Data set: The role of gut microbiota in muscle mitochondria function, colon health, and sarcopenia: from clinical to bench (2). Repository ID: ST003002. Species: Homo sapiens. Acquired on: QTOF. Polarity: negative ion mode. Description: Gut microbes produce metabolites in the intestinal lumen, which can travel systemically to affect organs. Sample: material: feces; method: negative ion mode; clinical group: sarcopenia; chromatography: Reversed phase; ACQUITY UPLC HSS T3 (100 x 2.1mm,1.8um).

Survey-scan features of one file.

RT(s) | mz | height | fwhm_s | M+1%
375 | 611.340 | 3.5e2 | 4 | -
375 | 145.864 | 3.0e2 | 5 | -
376 | 609.327 | 7.3e2 | 6 | -
376 | 182.930 | 2.8e2 | 6 | -
376 | 520.908 | 2.3e2 | 3 | -
376 | 551.302 | 5.3e2 | 16 | -
376 | 299.185 | 4.5e2 | 6 | -
376 | 218.006 | 3.4e2 | 11 | -
376 | 177.845 | 2.9e2 | 8 | -
376 | 206.974 | 2.8e2 | 7 | -
377 | 363.941 | 3.3e2 | 15 | -
377 | 257.175 | 9.9e2 | 4 | -
378 | 367.224 | 3.9e2 | 9 | -
379 | 405.263 | 8.4e2 | 3 | -
379 | 194.956 | 4.4e2 | 68 | -
379 | 509.346 | 3.2e2 | 3 | -
380 | 329.232 | 1.1e3 | 6 | -
380 | 192.958 | 1.1e3 | 133 | -
380 | 467.210 | 4.1e2 | 3 | -
380 | 253.827 | 3.9e2 | 39 | -
380 | 393.276 | 3.3e2 | 6 | -
380 | 101.002 | 2.7e2 | 2 | -
381 | 415.215 | 9.4e2 | 4 | -
381 | 258.819 | 4.5e2 | 60 | -
382 | 197.930 | 3.3e2 | 2 | -
382 | 110.984 | 3.0e2 | 17 | -
382 | 255.160 | 3.6e2 | 4 | -
383 | 141.128 | 8.7e2 | 40 | -
383 | 553.317 | 3.8e2 | 8 | -
383 | 253.143 | 4.4e2 | 4 | -
384 | 463.304 | 3.7e2 | 3 | -
384 | 513.288 | 3.0e2 | 4 | -
385 | 241.144 | 6.0e2 | 4 | -
385 | 594.336 | 6.4e2 | 36 | -
386 | 81.954 | 4.2e2 | 11 | -
386 | 591.316 | 3.9e2 | 25 | -
387 | 263.128 | 5.6e2 | 2 | -
388 | 485.302 | 4.4e2 | 8 | -
388 | 363.941 | 3.5e2 | 27 | -
388 | 94.981 | 2.4e2 | 6 | -
389 | 509.347 | 8.2e2 | 8 | 37
389 | 222.830 | 4.8e2 | 25 | -
389 | 407.279 | 3.3e2 | 6 | -
389 | 319.165 | 8.8e2 | 14 | -
389 | 375.183 | 3.5e2 | 5 | -
389 | 285.124 | 3.2e2 | 3 | -
390 | 589.300 | 7.3e2 | 5 | -
390 | 587.286 | 3.6e2 | 5 | -
390 | 529.867 | 2.7e2 | 3 | -
391 | 173.013 | 4.4e2 | 70 | -
391 | 199.902 | 3.2e2 | 11 | -
391 | 197.929 | 3.6e2 | 6 | -
391 | 101.002 | 2.5e2 | 4 | -
392 | 611.342 | 3.7e2 | 9 | -
392 | 983.990 | 4.1e2 | 112 | -
392 | 179.841 | 3.7e2 | 7 | -
393 | 182.930 | 4.2e2 | 14 | -
393 | 114.934 | 3.2e2 | 3 | -
394 | 315.180 | 3.2e2 | 2 | -
394 | 110.984 | 2.9e2 | 9 | -
394 | 219.798 | 2.9e2 | 4 | -
394 | 446.289 | 2.7e2 | 2 | -
394 | 270.974 | 3.6e2 | 3 | -
394 | 299.165 | 3.1e2 | 2 | -
394 | 556.217 | 2.9e2 | 4 | -
395 | 404.275 | 9.2e2 | 3 | -
395 | 377.256 | 8.0e2 | 3 | -
395 | 379.254 | 3.3e2 | 2 | -
395 | 286.127 | 2.9e2 | 5 | -
395 | 401.301 | 1.2e3 | 3 | -
395 | 418.212 | 5.5e2 | 3 | -
396 | 257.174 | 3.2e2 | 20 | -
396 | 206.975 | 3.0e2 | 6 | -
396 | 158.939 | 2.9e2 | 10 | -
396 | 461.289 | 4.5e2 | 2 | -
396 | 200.138 | 2.6e2 | 3 | -
397 | 510.252 | 6.8e2 | 8 | -
398 | 254.623 | 6.7e2 | 8 | -
398 | 158.846 | 2.7e2 | 5 | -
398 | 609.327 | 6.2e2 | 7 | -
399 | 611.342 | 5.2e2 | 8 | -
399 | 177.845 | 2.8e2 | 4 | -
400 | 224.826 | 3.6e2 | 20 | -
400 | 405.263 | 9.9e2 | 4 | -
400 | 155.865 | 2.9e2 | 4 | -
401 | 473.302 | 1.2e3 | 3 | -
401 | 389.268 | 6.6e2 | 4 | -
401 | 500.322 | 5.5e2 | 3 | -
401 | 277.142 | 5.4e2 | 3 | -
401 | 380.024 | 3.6e2 | 2 | -
401 | 520.326 | 3.5e2 | 2 | -
401 | 225.025 | 7.5e2 | 3 | -
401 | 237.149 | 6.5e2 | 3 | -
401 | 475.300 | 3.9e2 | 2 | -
402 | 407.279 | 6.5e2 | 3 | -
402 | 467.209 | 5.0e2 | 5 | -
402 | 364.937 | 3.1e2 | 10 | -
403 | 243.159 | 8.4e2 | 4 | -
403 | 625.358 | 6.9e2 | 5 | -
403 | 623.342 | 5.2e2 | 6 | -
